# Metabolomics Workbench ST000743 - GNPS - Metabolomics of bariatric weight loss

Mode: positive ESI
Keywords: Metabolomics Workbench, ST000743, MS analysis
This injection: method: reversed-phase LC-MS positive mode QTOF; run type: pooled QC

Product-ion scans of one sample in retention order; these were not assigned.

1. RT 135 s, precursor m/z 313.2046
mz,int
295.1949,100
239.0639,2
205.0880,8
149.0227,23
91.0556,15

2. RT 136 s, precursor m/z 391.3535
mz,int
391.3512,49
279.1795,2
279.1561,8
261.1522,3
167.0349,15
149.0216,100
59.0618,12

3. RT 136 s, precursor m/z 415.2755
mz,int
415.2793,14
355.2157,26
313.2069,5
296.1964,2
295.1941,100
119.0843,4

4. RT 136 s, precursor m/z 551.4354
mz,int
551.4409,100
534.2850,18
534.1978,2
533.4718,3
533.4478,3
515.4388,2
491.2188,1
487.4458,2
479.4236,2
414.1830,1
383.1884,2
313.2127,2
313.1986,2
309.1422,2
295.1953,57
184.0691,1
119.0851,4
59.0625,3

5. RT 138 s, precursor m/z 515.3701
mz,int
515.3703,100
513.7381,1
498.4207,4
497.4247,1
480.4002,2
462.4073,2
462.3787,1
455.3132,1
453.1727,1
452.4196,1
444.4061,1
444.3809,1
438.4000,1
434.4117,2
411.1835,2
411.1610,1
291.1970,6
273.1805,13
265.1772,16
263.1629,2
247.1689,12
245.1506,1
243.1382,1
181.1608,1
163.1049,1

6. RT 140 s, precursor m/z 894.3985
mz,int
894.3998,100
656.1844,3
656.1622,4
638.2408,2
638.1541,64
616.1743,10
594.1714,9
546.3542,5
524.3724,2
521.1410,1

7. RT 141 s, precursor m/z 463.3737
mz,int
463.3777,100
446.1270,5
445.4208,2
445.3806,4
445.3552,2
428.2952,3
427.3545,5
417.3611,2
403.3420,10
403.2130,56
342.0142,1
301.1348,5
297.0815,1
247.1710,3

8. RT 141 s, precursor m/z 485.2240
mz,int
485.2218,100
467.3795,1
467.2849,1
450.3914,1
432.3549,6
429.1604,28
427.4028,5
404.3574,1
403.1988,1
373.1158,3
373.0917,5
365.2522,4
344.3189,1
343.3022,2
335.1842,1
327.2293,2
324.3311,11
306.2298,1
305.2316,5
297.1309,2
279.1204,5
279.1054,3
271.2132,2
243.1808,1
241.2361,3
241.1923,2
240.2259,3
223.0573,2
223.0453,5
217.0938,1
215.1372,1
213.1647,1
187.1304,1
71.0662,1
59.0627,1
57.0734,1

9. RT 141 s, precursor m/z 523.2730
mz,int
523.2710,100
506.4201,1
506.3708,2
505.4242,35
505.3629,1
487.4298,3
487.4037,4
469.4231,1
469.4044,4
463.2845,3
463.2070,5
459.4373,5
451.3938,2
407.3999,1
407.3694,2
403.2361,2
403.2172,8
389.3686,2
365.2727,1
359.3028,1
331.1596,1
327.2083,1
279.2294,2
265.2151,1
235.1441,2
225.1815,1
219.1737,1
185.0785,2
184.0681,3
165.1326,1
139.0747,1
135.1135,2
133.0901,1
107.0808,1
104.1040,1
59.0622,11

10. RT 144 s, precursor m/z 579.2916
mz,int
579.2919,23
561.4841,13
543.4702,2
525.3760,3
524.3694,7
301.1401,100

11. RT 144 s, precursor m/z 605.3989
mz,int
605.3932,100
587.4620,1
587.4496,2
587.4004,1
547.3728,3
547.3441,3
545.3974,1
488.2827,2
487.2799,1
327.2274,24
323.2180,2
323.1910,1
322.2252,1
322.2096,2
321.2054,1
301.1393,13
104.1116,1

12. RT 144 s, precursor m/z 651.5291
mz,int
651.5314,100
649.3680,1
633.3087,1
598.5101,1
593.4840,3
591.4988,1
562.3310,1
524.3928,1
524.3766,1
369.1690,1
321.2027,1
185.0762,3
184.0712,13
98.9776,1
59.0624,9

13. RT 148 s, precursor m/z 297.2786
mz,int
297.2790,44
280.1646,36
279.2303,25
279.1632,4
265.2506,13
256.2645,45
247.2446,15
206.0904,29
205.0828,12
177.1608,3
150.0265,100
149.1290,2
149.0223,99
147.1115,2
137.1276,2
135.1170,3
123.1166,3
122.0283,3
121.0994,5
121.0274,4
109.1000,2
107.0854,2
97.1006,3
97.0648,3
95.0859,4
93.0722,2
83.0865,5
81.0708,4
69.0695,2
67.0568,2
55.0575,2

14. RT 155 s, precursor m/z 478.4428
mz,int
478.4489,100
461.3564,4
460.3968,9
460.2042,10
450.1936,3
443.3513,6
443.3413,4
443.2599,10
442.3857,3
437.2112,6
418.1865,8
355.0638,6
167.9976,14
88.1123,68

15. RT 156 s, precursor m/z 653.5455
mz,int
653.5439,44
637.3070,100
636.3071,3
581.2408,36
525.1783,10
393.0846,3
59.0634,3

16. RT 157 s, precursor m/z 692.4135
mz,int
692.4166,68
675.3900,100
656.4353,2
619.3156,3
563.2891,3
563.2586,10
545.2518,7
541.3158,3
295.1157,2
279.1198,3
259.1691,2
119.0842,6

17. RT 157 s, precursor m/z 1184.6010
mz,int
1184.6042,60
654.3334,3
637.3060,6
548.3013,14
531.2755,100
411.1791,3
397.2025,5
119.0845,2

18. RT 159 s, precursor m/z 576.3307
mz,int
576.3337,93
559.2844,3
558.4593,76
541.4461,2
540.4534,11
531.2753,100
522.4538,4
522.4312,2
476.3812,5
462.3693,13
450.3784,4
442.3847,7
426.3533,5
413.2960,5
407.3358,3
404.3675,7
404.3544,10
403.3557,6
397.2032,12
390.3424,9
332.2680,3
307.1168,6
296.2493,3
295.2044,2
279.2440,2
279.1626,3
277.2157,3
265.2121,2
263.1267,8
247.1514,5
237.1672,6
235.1495,3
217.1274,5
133.0641,7
126.0975,4
119.0861,24

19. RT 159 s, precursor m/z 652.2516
mz,int
652.2552,3
650.3538,2
644.3234,4
637.2979,10
635.4238,4
635.3668,8
635.2914,100
579.2278,6
322.2074,2
184.0783,6
184.0708,3
119.0886,2
59.0603,4

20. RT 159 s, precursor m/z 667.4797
mz,int
667.4772,100
665.3571,1
660.3115,1
660.2880,1
659.2808,23
658.9571,12
632.4742,1
607.4557,1
607.4440,1
607.4141,3
531.2722,1
389.2383,1
370.3572,2
369.3388,1
357.3322,1
353.2211,1
313.3074,1
265.1642,1
221.1316,3
184.0731,1
177.1125,2
161.1183,1
133.0858,3
89.0651,2
59.0701,1

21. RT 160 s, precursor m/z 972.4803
mz,int
972.4814,34
654.3320,35
638.3102,7
637.3051,100
581.2429,13

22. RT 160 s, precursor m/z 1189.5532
mz,int
1189.5571,100
553.2563,95

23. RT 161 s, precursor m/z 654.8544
mz,int
638.3110,55
637.3068,100
582.2469,17
581.2427,51
526.1846,3
525.1789,15
469.1186,3
393.0862,4
337.0221,5

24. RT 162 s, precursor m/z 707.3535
mz,int
707.3570,100
705.1361,1
690.3502,1
689.3881,1
663.2986,1
654.3336,1
647.2966,1
647.2661,2
647.1691,3
645.3663,1
637.3317,3
637.3015,2
429.2322,2
71.0609,15

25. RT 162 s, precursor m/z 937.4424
mz,int
937.4403,100
659.2866,90
301.1406,36

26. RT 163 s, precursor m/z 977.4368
mz,int
977.4397,100
959.4244,5
917.3774,2
917.3292,8
675.3118,2
675.2743,3
660.2971,7
660.2672,3
659.2922,81
639.3000,3
553.2516,4
447.3412,2
341.2646,3
341.2507,5
341.1573,2

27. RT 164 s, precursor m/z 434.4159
mz,int
417.3203,21
417.2647,12
417.2191,42
416.3624,13
416.3150,8
399.3761,8
399.3202,28
393.3123,4
393.2187,10
381.3350,4
378.0956,27
377.0858,19
355.0832,6
349.2184,15
314.2044,9
264.2377,5
211.0750,13
159.1059,4
133.0694,2
111.0408,3
88.1124,100
88.0767,4

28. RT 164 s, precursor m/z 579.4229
mz,int
579.4280,65
570.9138,16
561.4861,14
543.4712,3
301.1415,100
177.1122,2
133.0858,3

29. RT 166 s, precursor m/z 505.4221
mz,int
505.4254,100
488.3192,3
488.3083,8
488.2498,11
487.4052,7
470.3662,2
469.4061,13
445.3962,4
445.3605,2
432.1741,1
237.1801,1
223.1710,1
203.1800,1
175.1094,1
133.0624,2
109.1028,2
59.0606,1

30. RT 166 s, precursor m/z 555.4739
mz,int
555.4720,100
553.5218,1
421.1798,1
332.9232,1
301.1315,1
59.0633,14

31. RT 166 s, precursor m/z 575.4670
mz,int
575.4697,100
573.6250,1
557.4573,36
539.4786,1
539.4336,6
531.2900,2
521.4372,5
515.3384,2
515.2397,1
475.3768,3
461.3633,3
447.3624,1
447.3384,2
443.3629,1
443.3382,1
441.3851,1
439.3670,1
433.1568,2
431.3597,1
425.3402,2
417.3769,1
403.3515,6
389.3406,5
389.3052,1
377.1074,2
377.0945,1
291.2397,2
280.1670,12
279.2410,4
279.1577,12
206.0917,4
205.0846,5
171.1016,1
150.0274,3
149.0227,8
125.0953,1

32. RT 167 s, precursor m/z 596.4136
mz,int
596.4225,100
579.4894,9
579.3842,2
578.4982,4
578.4774,4
561.4877,33
560.4770,5
543.4804,8
543.3674,12
542.4488,2
538.3915,1
536.3768,2
525.4753,2
525.3843,2
499.3872,2
468.3724,3
468.3589,2
449.3667,1
445.3943,1
445.3381,1
427.3668,3
403.3582,65
279.2346,4
277.0746,2
233.0886,1
194.0669,2
161.0576,2
141.0179,2
137.0598,12

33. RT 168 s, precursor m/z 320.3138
mz,int
320.3166,27
303.2895,100
303.1306,7
285.2038,3
285.1657,7
285.1418,3
200.0578,2
191.0210,2
173.1325,3
107.0700,64
89.1207,2
89.0609,24
85.1049,3
71.0865,3
57.0714,6

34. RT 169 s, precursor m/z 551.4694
mz,int
549.6439,5
534.4381,4
534.2896,14
534.2720,10
533.4562,100
533.3879,4
516.4150,4
515.4653,7
515.4428,16
497.4269,9
491.3434,22
491.2714,4
447.2199,3
433.3557,10
417.3838,4
403.1913,3
401.3286,7
400.2181,3
391.3453,3
293.2375,6
279.2394,4
279.2266,8
272.1667,4
263.2318,6
209.1575,3
185.0763,3
184.0729,8
173.1325,4
163.1446,3
134.0641,3
133.0682,4
125.0607,3
120.0922,9
119.0900,5
95.0833,4
59.0610,3

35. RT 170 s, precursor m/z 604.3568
mz,int
587.4508,14
587.4020,22
587.3380,8
569.4308,19
569.3925,8
568.4163,8
546.4503,16
546.3777,8
546.3464,5
544.3571,32
531.2634,24
526.8820,8
463.3555,20
441.3185,41
440.2242,7
397.2012,11
326.3076,8
326.2744,40
325.2679,46
324.2822,79
323.2783,100
184.0734,7
119.0885,5
88.1138,9
74.0987,56

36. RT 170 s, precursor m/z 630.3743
mz,int
613.4830,4
612.4007,2
598.4712,2
595.5110,3
595.4331,2
589.4109,2
577.4991,5
575.4608,3
570.4017,2
570.3444,5
570.3090,3
567.3769,3
531.3120,5
531.2761,100
531.2427,13
483.3622,2
434.9643,4
411.1872,5
411.1772,8
397.2213,4
397.1990,16
307.1196,5
297.2292,6
263.1224,5
235.1484,5
133.0635,9
119.0869,26
100.1129,30
99.0931,2
88.1096,2
59.0619,2

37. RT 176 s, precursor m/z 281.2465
mz,int
281.2475,7
207.0917,18
206.0875,9
205.0819,3
151.0277,100
150.0254,88
149.0224,60
123.0337,5
122.0360,3
121.0299,3
81.0702,2

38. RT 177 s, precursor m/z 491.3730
mz,int
491.3761,100
483.3848,2
482.8616,50
474.3377,9
473.3923,3
473.3386,1
456.3357,2
435.1475,1
419.3697,2
397.2332,3
370.7375,3
362.2199,11
357.3485,2
341.7741,1
313.3126,3
309.1907,1
307.1696,1
265.1651,2
243.1477,5
221.1347,3
199.1225,4
177.1116,5
175.0992,1
155.0980,2
133.0869,8
117.0913,1
102.0657,1
89.0602,4
87.0437,1
85.1009,1

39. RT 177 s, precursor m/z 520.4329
mz,int
503.4547,3
503.4132,100
503.3209,15
503.2401,3
485.4000,15
485.3859,9
485.2953,3
467.3844,26
457.4088,5
449.4041,3
449.3799,3
405.2937,5
391.2899,5
389.3478,3
371.3420,2
361.3026,5
355.2625,8
333.2774,6
291.2384,4
281.0559,3
279.2404,9
279.2274,4
251.1996,11
249.1903,3
223.1694,18
187.1558,3
184.0664,7
171.1142,4
163.1518,4
149.0952,2
147.1209,4
95.0812,3

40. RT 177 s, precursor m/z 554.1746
mz,int
554.1745,29
537.4401,2
537.1503,11
519.1380,5
445.1238,3
429.0891,2
371.1023,100
355.0699,64
341.0154,3
297.0827,4
281.0521,19
266.9987,15
223.0631,24
207.0319,8
